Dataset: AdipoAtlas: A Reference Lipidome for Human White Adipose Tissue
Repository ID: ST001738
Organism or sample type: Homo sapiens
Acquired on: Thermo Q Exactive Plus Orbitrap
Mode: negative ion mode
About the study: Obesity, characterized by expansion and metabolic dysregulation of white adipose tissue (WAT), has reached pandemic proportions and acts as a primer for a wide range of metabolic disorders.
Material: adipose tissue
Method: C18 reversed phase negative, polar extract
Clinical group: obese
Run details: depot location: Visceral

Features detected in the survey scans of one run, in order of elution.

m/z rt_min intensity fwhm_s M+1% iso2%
534.487 16.20 1.0e5 9 49 -
850.560 16.21 7.3e5 14 - -
115.921 16.21 4.8e5 6 - -
100.933 16.21 3.6e5 4 - -
750.575 16.21 2.5e5 13 16 10
108.935 16.21 2.4e5 4 - -
806.534 16.21 9.7e4 13 58 -
584.489 16.21 7.7e4 11 44 -
752.524 16.21 6.3e4 9 - -
782.534 16.21 6.3e4 12 - -
787.532 16.21 5.8e4 9 - -
720.497 16.21 4.9e4 16 - -
751.562 16.21 4.9e4 8 52 -
649.485 16.21 4.6e4 7 - -
146.923 16.21 4.3e4 13 - -
143.035 16.21 3.9e4 54 - -
813.548 16.21 3.8e4 9 - -
688.544 16.22 1.2e5 13 31 -
852.566 16.22 1.1e5 14 - -
254.990 16.22 4.6e4 16 - -
831.527 16.22 4.4e4 14 - -
100.905 16.23 2.1e5 18 - -
160.976 16.23 8.3e4 17 - -
115.921 16.24 4.9e5 5 - -
139.007 16.24 2.2e5 3 - -
786.529 16.24 1.5e5 9 - -
789.557 16.24 7.9e4 11 - -
764.555 16.24 7.7e4 13 - -
714.508 16.24 5.8e4 6 - -
799.549 16.24 5.3e4 9 - -
753.526 16.24 4.9e4 9 - -
687.541 16.24 3.0e5 15 - -
750.507 16.24 2.5e5 8 47 -
812.545 16.24 8.5e4 9 - -
139.007 16.28 2.2e5 15 - -
1450.132 16.29 1.7e5 11 96 47
818.534 16.29 1.6e5 8 50 -
805.524 16.29 6.8e4 15 - -
747.601 16.29 5.1e4 6 - -
606.510 16.29 5.1e4 7 55 -
790.539 16.30 5.4e5 7 49 14
850.625 16.30 1.6e5 11 47 -
808.550 16.30 1.6e5 17 58 -
877.523 16.30 1.1e5 14 51 -
799.527 16.30 7.8e4 16 35 -
519.366 16.30 5.8e4 8 38 -
945.510 16.30 4.9e4 10 58 -
832.511 16.30 4.7e4 12 48 -
844.549 16.30 4.7e4 6 - -
747.530 16.30 4.5e4 10 45 -
883.540 16.31 3.3e5 12 46 -
951.527 16.31 8.7e4 9 - -
659.513 16.31 7.4e4 4 39 -
781.631 16.31 6.6e4 12 - -
134.866 16.33 8.5e5 20 - -
206.972 16.33 2.7e5 2 - -
952.531 16.35 3.8e4 12 - -
102.902 16.36 8.9e4 26 - -
918.612 16.38 4.2e4 11 55 -
818.516 16.39 1.3e5 9 52 15
722.613 16.39 4.4e4 4 - -
886.503 16.39 4.0e4 9 - -
1479.111 16.41 3.7e4 7 - -
134.865 16.42 7.5e5 12 - -
762.508 16.42 1.5e5 9 44 -
912.519 16.42 1.3e5 11 - -
861.548 16.42 7.4e4 13 43 -
846.538 16.42 6.5e4 13 - -
841.568 16.43 5.9e4 8 46 -
204.124 16.44 7.0e4 52 11 -
766.515 16.44 5.1e4 13 69 35
226.966 16.44 9.6e4 3 - -
913.523 16.44 5.5e4 12 31 -
906.502 16.44 3.8e4 13 55 -
773.581 16.45 6.9e5 13 45 11
844.532 16.45 4.9e5 13 43 -
720.497 16.45 4.2e5 11 48 13
784.549 16.45 9.8e4 13 44 -
100.905 16.47 1.4e5 4 - -
206.972 16.48 2.5e5 4 - -
160.976 16.51 4.1e4 3 - -
826.597 16.52 3.8e4 8 - -
139.007 16.54 1.6e5 2 - -
853.579 16.55 9.6e5 12 28 -
885.549 16.55 8.5e5 9 54 16
894.547 16.55 5.8e5 12 53 -
829.569 16.55 2.2e5 10 17 -
744.563 16.55 2.1e5 10 51 16
962.534 16.55 1.5e5 11 - -
746.513 16.55 1.5e5 13 - -
100.904 16.55 1.4e5 12 - -
816.531 16.55 7.2e4 12 55 -
810.566 16.55 7.1e4 15 45 -
556.494 16.55 6.7e4 10 36 -
953.536 16.55 3.9e4 10 63 -
776.582 16.55 3.6e4 11 - -
740.524 16.56 1.3e5 11 47 -
115.921 16.56 1.1e5 15 - -
766.539 16.58 8.7e4 10 - -
963.538 16.58 6.8e4 13 - -
920.562 16.59 1.3e5 11 - -
226.966 16.59 6.5e4 4 - -
956.518 16.59 5.0e4 11 48 -
988.550 16.59 3.7e4 9 - -
178.978 16.60 2.1e5 9 - -
160.976 16.61 4.6e4 12 - -
921.566 16.63 8.1e4 11 - -
796.540 16.63 6.4e4 11 19 -
855.585 16.63 5.9e4 11 - -
206.972 16.64 2.5e5 5 - -
748.521 16.64 7.3e4 13 28 -
893.587 16.64 4.2e4 10 45 -
794.534 16.65 5.1e5 11 52 -
590.492 16.65 2.9e5 11 44 30
820.550 16.65 2.1e5 13 42 16
100.905 16.65 1.3e5 7 - -
617.511 16.65 7.9e4 10 - -
761.581 16.65 7.8e4 12 45 23
879.594 16.65 5.3e4 14 - -
600.546 16.65 4.3e4 5 - -
688.492 16.66 6.9e4 11 - -
668.508 16.71 1.9e5 11 35 -
644.547 16.71 7.6e4 11 - -
554.513 16.72 3.0e5 11 41 -
747.518 16.72 1.7e5 16 - -
178.978 16.72 1.7e5 4 - -
580.511 16.72 5.7e4 10 42 -
206.972 16.73 2.1e5 8 - -
696.497 16.73 6.4e4 11 42 -
313.078 16.74 3.8e4 9 - -
743.542 16.75 4.0e4 5 - -
239.059 16.75 4.2e4 13 - -
568.494 16.76 5.5e5 9 34 7
765.526 16.76 1.3e5 12 19 -
121.029 16.76 7.8e4 3 - -
738.508 16.77 4.6e5 10 45 7
139.007 16.77 2.4e5 17 - -
792.531 16.77 1.3e5 18 45 -
834.565 16.77 1.3e5 13 53 -
100.904 16.77 1.3e5 36 - -
932.518 16.77 8.7e4 19 57 18
878.591 16.77 8.2e4 21 - -
200.642 16.77 4.7e4 13 - -
854.522 16.77 3.9e4 18 51 -
226.966 16.77 3.8e4 3 - -
742.538 16.80 9.4e4 10 - -
749.581 16.82 9.8e5 16 48 11
206.972 16.82 2.4e5 3 - -
110.934 16.82 7.7e4 61 - -
1000.505 16.86 3.8e4 19 - -
819.550 16.86 3.7e4 17 - -
135.010 16.87 5.3e4 84 - -
108.935 16.88 1.3e5 4 - -
121.029 16.88 8.3e4 57 10 -
897.567 16.89 1.0e5 37 - -
817.569 16.89 8.9e4 14 49 12
226.966 16.90 1.0e5 5 - -
1006.522 16.90 7.9e4 12 52 -
938.535 16.91 2.7e5 18 52 13
770.534 16.91 1.6e5 11 48 11
160.976 16.91 5.3e4 10 - -
860.518 16.91 5.1e4 19 60 -
178.978 16.94 2.4e5 39 - -
160.976 16.94 5.3e4 11 - -
206.972 16.95 3.0e5 11 - -
758.533 16.95 7.1e4 12 - -
226.966 16.96 1.3e5 6 - -
158.978 16.97 3.7e5 37 - -
714.508 16.97 3.3e5 11 45 12
740.523 16.97 2.2e5 11 48 -
598.505 16.97 6.3e4 10 42 -
384.935 16.97 5.0e4 8 - -
594.510 16.97 4.0e4 10 - -
134.865 16.98 6.7e5 10 - -
256.955 16.98 4.2e4 51 - -
746.513 17.01 4.9e5 11 45 -
773.532 17.01 1.1e5 13 - -
808.549 17.01 1.5e5 15 - -
772.528 17.01 1.3e5 13 - -
814.500 17.01 5.6e4 8 - -
761.581 17.03 2.8e5 13 - -
206.972 17.04 2.6e5 4 - -
809.553 17.05 7.5e4 15 - -
748.518 17.05 5.4e4 9 - -
774.536 17.05 4.0e4 11 23 -
762.584 17.07 1.3e5 13 28 -
734.534 17.12 1.4e5 12 49 11
865.591 17.13 5.8e5 16 48 14
764.544 17.13 4.1e5 13 38 9
796.598 17.13 4.0e5 14 - -
566.515 17.13 3.3e5 10 - -
896.563 17.13 2.0e5 38 - -
954.597 17.13 6.7e4 10 54 -
856.598 17.13 5.1e4 11 - -
627.464 17.13 4.7e4 17 53 -
927.561 17.13 4.4e4 15 55 -
864.586 17.13 3.8e4 14 - -
567.518 17.15 1.3e5 10 20 -
934.582 17.15 8.5e4 19 - -
737.581 17.15 3.7e4 10 60 -
